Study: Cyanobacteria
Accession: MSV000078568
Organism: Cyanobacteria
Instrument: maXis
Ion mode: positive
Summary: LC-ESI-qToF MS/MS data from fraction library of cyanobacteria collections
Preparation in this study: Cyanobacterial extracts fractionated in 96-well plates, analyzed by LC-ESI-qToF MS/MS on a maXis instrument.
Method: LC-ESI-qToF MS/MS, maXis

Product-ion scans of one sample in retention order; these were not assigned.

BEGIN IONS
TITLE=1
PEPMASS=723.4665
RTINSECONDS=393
723.460 999
721.518 260
721.471 87
686.138 71
682.790 92
678.094 64
664.450 73
661.204 73
658.393 76
643.141 97
639.341 58
593.368 71
477.220 81
437.184 66
404.952 67
388.176 76
387.169 66
386.176 69
385.182 124
382.282 74
381.150 78
277.102 81
258.271 64
243.097 83
164.152 85
160.993 66
122.066 62
121.892 69
END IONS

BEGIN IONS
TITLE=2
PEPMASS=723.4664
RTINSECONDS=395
723.462 999
721.510 226
720.934 92
719.193 73
679.431 120
674.474 75
663.461 88
641.492 73
635.385 73
616.293 71
607.329 90
592.025 71
578.779 71
551.238 73
545.375 77
528.753 107
516.727 94
480.823 71
430.238 88
386.170 73
385.180 232
355.303 82
315.196 82
277.107 101
258.284 77
233.058 79
230.075 79
129.988 77
END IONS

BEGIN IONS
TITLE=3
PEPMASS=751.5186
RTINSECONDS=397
751.517 999
749.404 9
749.328 12
748.565 9
739.932 7
685.502 10
682.811 7
663.463 9
653.769 8
636.406 7
629.536 11
620.437 9
619.445 11
559.159 8
509.949 7
505.214 9
466.386 8
449.243 8
387.174 7
318.199 7
301.158 8
296.192 8
283.171 7
201.058 7
196.138 8
177.107 8
161.122 8
133.080 7
END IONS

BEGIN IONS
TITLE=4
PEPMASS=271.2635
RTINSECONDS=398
269.160 361
267.913 445
241.195 493
234.294 493
234.075 421
233.071 746
232.955 457
230.148 614
228.120 601
225.220 542
225.130 517
223.205 553
211.864 469
207.054 590
201.080 529
191.178 698
189.042 999
183.899 553
183.082 650
177.165 614
169.162 457
145.021 493
143.105 529
140.114 625
139.058 734
111.118 529
END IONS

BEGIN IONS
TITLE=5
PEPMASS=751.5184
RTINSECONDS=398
751.516 999
747.561 23
736.655 7
685.511 8
664.459 8
643.979 7
620.411 7
619.430 9
617.044 8
558.961 7
550.239 7
472.237 10
466.383 8
465.377 13
445.161 7
413.164 7
353.224 7
353.037 7
334.933 7
316.296 8
296.692 7
296.196 21
286.312 7
265.959 7
216.027 7
215.176 10
133.089 9
118.095 8
END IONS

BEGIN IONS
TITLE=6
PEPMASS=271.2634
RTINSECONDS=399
251.143 344
251.080 324
233.074 282
231.048 289
225.223 303
207.066 372
201.080 227
197.185 303
190.050 275
189.039 454
187.024 262
184.071 255
183.076 999
173.097 400
161.061 682
159.033 462
158.959 372
145.016 516
139.051 372
137.131 303
117.037 448
111.122 317
109.100 393
END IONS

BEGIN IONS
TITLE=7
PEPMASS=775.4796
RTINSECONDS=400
773.505 85
772.501 123
771.504 91
737.347 89
715.254 81
709.496 119
708.493 500
707.493 999
707.367 85
703.661 97
619.068 91
573.338 91
573.257 83
556.245 79
546.738 87
415.298 89
381.212 97
357.172 91
333.136 81
320.707 105
318.207 107
270.315 330
265.268 99
239.126 81
227.093 95
226.955 81
219.189 85
100.089 140
END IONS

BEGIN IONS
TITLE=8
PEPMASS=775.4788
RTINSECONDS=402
775.478 163
709.497 207
708.490 226
707.491 999
683.804 77
677.584 81
664.550 100
639.155 88
620.435 111
606.201 77
595.736 90
578.510 69
573.385 81
547.366 109
546.710 88
462.176 94
459.309 86
358.299 77
340.216 84
337.659 113
318.220 96
316.257 75
311.184 82
303.179 84
271.314 153
270.317 569
253.068 77
237.148 84
END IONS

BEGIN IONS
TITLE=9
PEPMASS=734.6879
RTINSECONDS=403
734.682 501
731.452 155
731.333 93
707.478 109
667.478 118
665.471 116
664.469 574
663.581 103
663.463 999
643.212 97
612.239 97
610.172 116
477.377 107
431.011 91
419.140 93
375.873 95
316.193 107
275.184 198
274.178 161
272.319 155
271.315 297
270.314 896
233.150 91
212.064 103
199.014 128
135.104 89
133.083 89
93.034 103
END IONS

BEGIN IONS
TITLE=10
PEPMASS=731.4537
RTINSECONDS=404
731.451 131
729.533 144
729.425 82
728.467 94
697.782 85
665.467 129
664.467 363
663.464 999
593.368 95
563.445 80
547.329 129
459.288 67
415.153 68
397.224 65
387.177 73
386.070 77
333.049 79
322.967 70
275.201 85
274.179 95
272.273 65
271.318 135
270.317 431
265.161 138
184.215 73
183.209 70
133.090 80
117.091 65
END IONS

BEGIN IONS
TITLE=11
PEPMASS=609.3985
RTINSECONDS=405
609.398 450
607.430 98
607.352 102
597.458 999
553.438 103
529.257 77
521.216 88
491.394 75
487.690 72
465.385 80
415.251 178
413.366 70
407.809 83
404.496 73
373.154 95
371.272 70
340.720 73
340.209 81
315.296 75
295.083 88
283.245 83
271.261 131
265.163 131
259.161 70
221.139 124
183.211 114
177.114 278
133.085 241
END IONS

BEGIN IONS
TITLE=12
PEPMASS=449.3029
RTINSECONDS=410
449.298 106
446.342 79
432.240 74
431.238 86
414.220 98
413.223 192
371.171 117
343.179 151
327.205 66
325.166 208
315.700 73
315.198 269
308.189 63
307.236 72
307.196 157
306.697 414
306.193 999
271.177 67
262.169 264
251.080 110
234.075 63
233.076 119
216.064 95
215.061 375
183.074 63
134.021 60
127.007 182
111.118 145
END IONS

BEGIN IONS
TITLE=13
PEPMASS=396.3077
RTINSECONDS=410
396.308 312
394.266 72
393.938 58
387.745 52
351.140 57
327.929 47
327.306 65
326.108 58
321.126 118
316.104 83
309.209 48
277.096 128
269.175 46
267.158 58
257.169 54
253.166 152
252.165 999
238.077 59
233.072 209
231.058 56
207.051 52
193.112 53
161.063 288
152.055 72
145.103 52
145.016 75
140.152 49
128.109 56
END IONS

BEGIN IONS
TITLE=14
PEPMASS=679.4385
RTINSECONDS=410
679.439 899
677.477 999
677.304 61
660.483 78
636.416 82
635.398 174
620.433 59
466.185 63
398.327 63
397.317 115
396.309 273
394.176 111
392.734 64
392.139 64
385.190 59
371.249 58
366.102 60
340.220 85
331.021 58
323.264 64
321.217 77
315.273 58
309.206 186
306.187 59
265.164 60
233.067 92
173.094 68
145.100 59
END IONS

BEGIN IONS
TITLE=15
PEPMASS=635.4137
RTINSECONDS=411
635.414 563
633.455 999
632.363 47
602.982 56
592.379 78
591.380 74
575.415 47
547.353 70
540.076 45
519.289 50
510.260 48
475.227 45
459.318 48
451.334 60
433.286 50
384.253 51
363.247 43
362.232 51
346.241 42
326.252 43
303.106 42
265.112 55
233.064 63
189.039 69
187.149 44
147.118 47
145.962 48
133.085 48
END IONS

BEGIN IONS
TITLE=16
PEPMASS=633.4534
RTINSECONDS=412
633.454 999
631.435 68
591.370 72
567.487 34
558.284 34
548.285 39
547.356 55
492.864 38
472.476 39
366.121 33
350.182 40
349.177 35
340.213 37
318.707 35
318.206 46
314.176 35
313.104 39
310.837 36
309.202 59
293.212 46
284.133 35
274.188 44
251.084 44
249.142 42
243.137 38
240.976 35
159.077 34
133.084 34
END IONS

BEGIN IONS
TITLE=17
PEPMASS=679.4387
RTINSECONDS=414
679.436 999
677.478 977
676.471 49
635.400 70
597.460 77
591.367 67
573.367 40
530.356 40
473.697 42
395.231 41
388.074 40
318.700 44
315.196 44
299.262 40
258.271 44
233.071 43
159.102 41
159.019 41
END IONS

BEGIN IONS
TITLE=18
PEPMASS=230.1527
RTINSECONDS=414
230.154 999
223.009 87
213.074 71
210.944 82
207.051 73
192.071 68
189.046 171
186.958 55
163.026 54
158.959 63
148.057 73
145.017 57
141.953 60
139.051 93
138.035 71
137.066 65
100.933 60
END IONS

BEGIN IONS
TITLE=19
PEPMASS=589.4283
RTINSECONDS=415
589.428 999
587.412 39
547.353 71
534.429 17
503.319 22
461.188 18
461.137 18
447.271 19
441.206 21
441.034 16
425.332 16
408.339 15
405.224 17
393.188 16
363.167 20
350.174 19
349.273 15
325.282 16
309.203 17
305.216 16
276.897 18
239.153 16
213.123 17
200.979 17
190.115 18
181.113 15
159.120 16
122.094 19
END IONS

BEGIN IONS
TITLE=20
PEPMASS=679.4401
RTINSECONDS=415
679.439 999
677.480 478
676.398 22
636.408 65
620.004 24
596.236 27
581.468 24
574.849 24
479.231 24
475.314 25
472.679 32
421.359 22
393.902 29
365.295 23
362.743 37
351.326 22
277.094 40
275.081 24
237.080 21
228.960 24
226.949 22
218.959 24
217.204 22
193.151 21
181.102 22
155.079 24
142.943 28
121.070 24
END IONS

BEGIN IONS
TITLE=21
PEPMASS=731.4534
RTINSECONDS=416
731.455 117
729.388 125
728.476 125
728.429 86
727.448 123
685.481 86
665.480 240
664.467 390
663.466 999
652.538 90
648.294 97
619.434 146
616.204 88
601.413 86
574.801 92
547.348 111
459.911 86
367.168 84
327.194 109
324.934 90
275.174 101
274.183 253
271.338 115
270.315 123
248.071 119
230.157 109
226.949 86
133.083 121
END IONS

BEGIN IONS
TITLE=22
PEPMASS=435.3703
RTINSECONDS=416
422.358 134
421.353 999
240.148 51
239.149 280
221.138 70
195.122 54
183.211 48
177.111 110
133.085 181
END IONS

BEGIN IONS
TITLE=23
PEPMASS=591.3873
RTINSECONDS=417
591.387 662
589.426 999
309.203 68
END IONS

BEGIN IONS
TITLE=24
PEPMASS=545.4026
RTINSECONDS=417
545.400 999
543.382 31
543.279 13
543.235 13
542.442 20
529.325 12
507.987 15
503.329 14
502.217 13
499.011 16
498.496 15
485.256 22
480.482 13
466.731 14
465.376 13
459.301 21
452.502 13
391.020 14
353.194 13
340.216 13
332.232 19
331.184 15
233.068 13
222.139 13
189.939 14
188.062 15
158.959 14
118.095 13
END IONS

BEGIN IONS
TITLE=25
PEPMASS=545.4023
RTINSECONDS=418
545.401 999
543.385 25
509.127 13
507.978 13
503.321 19
501.219 14
481.486 14
470.972 13
452.345 15
446.451 15
442.494 16
434.289 15
426.695 14
417.291 13
406.303 15
399.268 17
399.166 15
360.227 14
347.172 15
328.213 13
321.121 13
309.126 14
296.198 14
264.937 14
261.994 12
207.114 13
196.895 12
119.085 13
END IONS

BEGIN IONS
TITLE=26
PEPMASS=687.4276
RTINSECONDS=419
621.439 135
620.439 396
619.437 999
617.079 52
599.234 50
595.241 69
542.238 58
535.926 55
520.784 56
504.310 67
485.262 120
445.237 54
421.159 48
401.105 50
388.239 50
367.138 55
350.882 56
335.122 51
325.041 50
288.924 48
233.098 59
222.899 54
217.081 75
177.112 54
175.037 61
174.056 67
155.071 69
133.084 84
END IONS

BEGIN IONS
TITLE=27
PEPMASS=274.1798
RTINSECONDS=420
274.179 999
272.297 68
259.081 37
258.140 40
254.876 37
251.082 34
234.073 36
233.070 151
231.058 47
227.226 38
215.109 34
209.081 39
207.057 33
190.052 34
189.042 98
183.076 177
182.076 41
178.910 36
163.152 43
162.979 34
161.066 90
160.055 44
149.010 31
147.121 34
145.017 100
139.051 43
138.046 40
END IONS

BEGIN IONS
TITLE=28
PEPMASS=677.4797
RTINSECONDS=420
677.482 999
674.386 64
664.294 55
636.398 91
636.160 60
635.403 93
632.826 50
617.331 55
597.432 59
510.449 56
493.262 56
421.343 124
418.879 55
407.007 65
403.244 70
393.307 57
386.136 57
362.724 61
355.209 49
351.196 61
329.148 63
321.121 94
291.239 60
289.066 59
243.109 50
233.047 49
142.943 78
116.053 63
END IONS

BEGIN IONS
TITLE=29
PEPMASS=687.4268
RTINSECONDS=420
685.517 175
683.430 105
641.469 105
620.443 318
619.440 999
617.337 133
577.420 95
571.334 107
569.190 105
534.126 114
491.398 97
485.253 110
440.358 114
411.140 95
384.745 122
383.088 95
353.216 139
316.080 99
315.290 93
315.175 118
315.138 101
247.055 124
200.043 105
183.219 110
177.113 215
175.095 107
168.105 118
130.049 110
END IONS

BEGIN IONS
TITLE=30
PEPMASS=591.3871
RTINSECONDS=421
591.386 999
589.427 857
547.350 43
END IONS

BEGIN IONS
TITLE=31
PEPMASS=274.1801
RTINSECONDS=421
274.179 999
272.309 31
259.089 19
257.185 31
234.072 29
233.068 206
230.148 36
223.164 24
215.068 25
208.060 29
207.051 28
204.977 33
199.070 36
190.041 29
189.043 74
183.077 112
182.075 35
174.963 24
163.030 29
162.071 39
161.064 67
158.959 30
145.965 27
145.018 22
126.949 24
117.044 35
END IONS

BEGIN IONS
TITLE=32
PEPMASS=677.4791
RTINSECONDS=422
677.477 999
675.324 82
675.265 75
663.315 77
647.869 82
633.452 114
633.412 77
625.224 110
620.441 81
617.429 137
598.442 84
533.689 71
513.186 92
502.391 79
477.386 79
451.283 90
443.177 81
391.202 77
372.158 75
363.244 97
349.158 71
325.185 73
314.970 70
304.914 88
252.944 70
248.203 71
155.143 70
144.071 79
END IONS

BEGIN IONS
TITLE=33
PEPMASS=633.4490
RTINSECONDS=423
633.452 999
631.415 345
631.318 34
631.215 30
631.125 32
630.390 32
629.426 45
605.971 32
573.395 32
567.455 39
553.432 34
473.133 33
441.364 36
393.314 29
372.300 31
366.299 30
362.929 94
347.208 29
325.235 41
301.172 30
301.141 32
273.220 29
233.065 29
226.958 37
205.111 30
156.071 37
133.085 32
122.101 32
END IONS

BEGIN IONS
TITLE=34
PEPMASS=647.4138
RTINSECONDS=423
647.412 999
645.440 71
645.318 59
628.439 82
578.414 79
577.426 61
576.417 214
575.401 159
567.383 76
554.542 79
485.365 76
484.396 154
467.376 79
466.395 99
460.389 62
414.394 58
371.226 69
368.806 64
347.227 64
307.208 79
290.984 59
274.178 62
235.147 71
221.138 64
203.053 58
185.039 68
159.117 69
138.091 59
END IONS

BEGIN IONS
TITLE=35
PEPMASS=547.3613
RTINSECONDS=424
547.359 834
545.402 999
503.327 43
END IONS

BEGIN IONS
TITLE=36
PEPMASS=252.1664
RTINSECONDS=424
252.166 999
241.146 36
235.210 31
233.071 35
232.272 38
218.926 31
215.057 37
207.053 68
203.058 42
195.907 36
195.863 31
193.036 32
190.049 33
189.042 149
181.156 38
175.047 32
173.146 31
167.917 31
163.030 53
161.063 173
160.052 33
159.029 34
146.020 49
145.016 111
141.996 31
139.050 177
126.045 43
117.044 36
END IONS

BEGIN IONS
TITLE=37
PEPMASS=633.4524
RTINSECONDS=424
633.451 999
631.417 208
617.435 41
591.364 46
583.788 41
575.308 35
574.916 46
547.363 40
540.414 40
530.617 46
530.210 42
521.320 41
503.141 39
499.451 38
469.388 43
458.376 36
451.372 36
394.337 34
374.319 40
321.060 37
319.087 38
298.219 37
274.181 58
259.081 51
217.201 40
203.058 52
150.139 56
137.096 38
END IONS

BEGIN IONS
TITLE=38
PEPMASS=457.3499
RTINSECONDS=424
457.348 999
455.377 58
455.325 88
378.358 60
363.342 74
361.321 45
289.090 50
285.272 70
283.171 57
274.174 71
252.160 71
222.095 51
219.085 67
147.080 56
117.091 54
END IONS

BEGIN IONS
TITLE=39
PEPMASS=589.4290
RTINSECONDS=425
589.428 999
587.390 63
565.331 27
554.406 24
549.772 24
547.343 55
525.276 23
509.395 68
453.824 24
433.253 34
411.337 25
371.253 58
363.187 25
362.887 25
359.238 24
340.705 23
292.041 22
277.091 25
246.141 24
241.155 27
226.944 23
204.151 24
199.202 22
191.105 29
189.139 33
189.038 35
183.084 24
173.087 30
END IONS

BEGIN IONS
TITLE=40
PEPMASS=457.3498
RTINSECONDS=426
457.349 999
455.342 33
455.228 34
449.885 38
446.266 35
437.814 40
420.351 45
414.200 35
381.360 37
369.177 36
338.904 37
259.116 48
254.041 47
243.137 49
226.956 47
197.029 44
181.955 43
178.112 43
149.134 37
145.100 35
131.027 33
END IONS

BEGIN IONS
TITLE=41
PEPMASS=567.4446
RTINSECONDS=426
567.450 262
565.236 972
564.731 289
554.430 328
553.432 999
523.247 371
493.266 257
484.360 246
484.088 279
476.251 246
469.379 262
387.226 240
372.230 410
371.228 868
341.234 300
327.201 229
294.318 240
285.289 235
277.092 229
265.167 573
259.180 306
254.212 235
243.165 289
183.216 240
177.114 584
170.119 251
133.087 240
100.083 279
END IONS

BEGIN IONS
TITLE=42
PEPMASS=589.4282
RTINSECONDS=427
589.426 999
587.417 45
574.496 25
569.456 26
547.358 26
529.802 24
525.778 25
505.738 29
503.328 32
502.413 26
502.257 26
430.048 28
429.359 27
414.180 26
409.345 26
315.238 26
310.181 29
290.238 27
289.242 26
277.079 25
222.148 25
221.061 25
220.933 30
220.106 25
189.040 24
155.148 30
131.072 28
121.067 25
END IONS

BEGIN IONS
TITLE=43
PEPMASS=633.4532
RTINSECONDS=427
633.452 999
631.405 74
630.265 35
619.483 37
618.421 32
614.461 38
613.394 45
591.314 33
588.887 40
564.224 40
547.404 40
537.446 31
502.275 38
486.223 42
464.275 32
395.195 49
362.917 37
359.207 50
340.216 35
332.733 42
315.001 36
303.189 40
297.230 41
288.035 40
281.265 35
211.062 50
124.124 39
90.976 37
END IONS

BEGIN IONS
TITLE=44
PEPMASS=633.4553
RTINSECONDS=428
633.451 999
631.506 57
631.419 150
631.310 32
618.964 34
614.466 35
591.357 38
547.352 33
529.366 32
430.944 32
430.908 32
427.300 32
390.820 41
357.305 32
352.151 48
311.229 36
309.133 38
301.200 38
281.192 36
246.994 35
236.180 43
233.074 36
227.063 39
226.955 39
221.064 44
142.126 35
122.099 38
97.879 44
END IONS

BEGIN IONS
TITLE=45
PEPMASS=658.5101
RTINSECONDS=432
658.507 999
641.481 403
639.769 161
607.270 200
589.433 207
542.396 165
541.437 173
440.880 192
423.155 184
415.262 284
369.185 165
359.162 230
317.127 269
295.107 161
286.305 219
279.909 188
269.214 204
262.136 165
221.139 207
206.147 173
199.208 192
195.058 161
179.131 196
177.112 204
161.122 161
152.111 161
133.085 165
109.098 181
END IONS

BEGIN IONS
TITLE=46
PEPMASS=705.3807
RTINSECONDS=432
705.381 999
703.391 47
702.540 71
701.388 62
691.455 65
658.525 43
637.863 50
633.448 43
608.261 41
587.461 45
586.434 88
585.737 56
585.439 100
561.180 42
558.509 63
461.222 41
441.260 43
403.204 42
396.942 53
381.457 45
364.922 42
324.173 44
288.150 44
262.101 51
180.030 46
177.171 46
158.964 49
133.087 55
END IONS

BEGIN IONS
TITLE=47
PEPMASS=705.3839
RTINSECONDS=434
705.380 999
703.529 60
702.538 25
657.422 28
644.221 31
633.221 26
628.213 31
602.419 28
586.446 57
585.435 51
576.404 28
481.202 26
436.195 28
435.231 30
431.916 30
413.694 36
366.231 29
362.909 26
311.222 29
293.216 25
273.141 37
234.190 25
233.074 26
226.945 28
217.078 30
164.109 25
147.082 25
121.105 29
END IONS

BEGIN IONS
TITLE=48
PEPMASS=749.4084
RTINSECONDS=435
749.402 999
747.493 68
747.436 95
731.414 93
711.358 66
692.413 79
691.424 68
683.402 77
682.156 91
647.454 64
632.161 71
629.431 64
608.924 84
587.265 84
583.283 88
575.207 68
531.411 86
487.747 71
477.177 79
430.308 73
413.325 75
332.174 64
331.199 82
316.126 68
177.115 66
149.022 80
137.066 93
93.067 77
END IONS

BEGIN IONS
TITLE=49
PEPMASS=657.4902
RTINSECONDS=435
657.487 999
642.447 85
605.427 83
596.416 106
593.862 116
591.241 152
578.324 93
575.432 81
562.260 106
562.123 87
544.739 83
513.213 99
506.203 87
481.413 148
479.414 89
343.303 100
339.923 102
285.215 87
281.182 97
276.007 87
271.266 100
257.242 87
255.165 110
200.212 104
199.205 95
179.035 87
177.109 116
147.094 146
END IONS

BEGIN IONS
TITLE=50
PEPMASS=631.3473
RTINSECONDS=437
631.344 999
629.346 51
615.409 48
513.400 78
512.400 175
511.392 589
498.896 62
480.906 48
472.411 52
470.354 55
469.351 84
460.472 67
459.440 382
453.353 157
441.879 49
441.435 97
307.167 48
275.270 57
261.215 54
226.956 53
222.195 96
181.078 53
141.054 60
133.085 48
126.092 48
126.022 47
109.102 56
107.085 50
END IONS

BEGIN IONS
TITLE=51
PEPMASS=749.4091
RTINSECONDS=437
749.406 999
747.531 97
747.493 81
745.367 82
728.401 101
670.407 86
649.444 82
648.469 95
630.463 123
629.464 82
621.234 103
600.404 103
577.845 82
511.384 88
492.901 73
448.303 82
412.113 86
391.686 84
353.212 77
344.208 86
286.146 73
248.208 82
247.201 180
228.930 90
198.086 75
174.952 90
174.014 82
131.091 73
END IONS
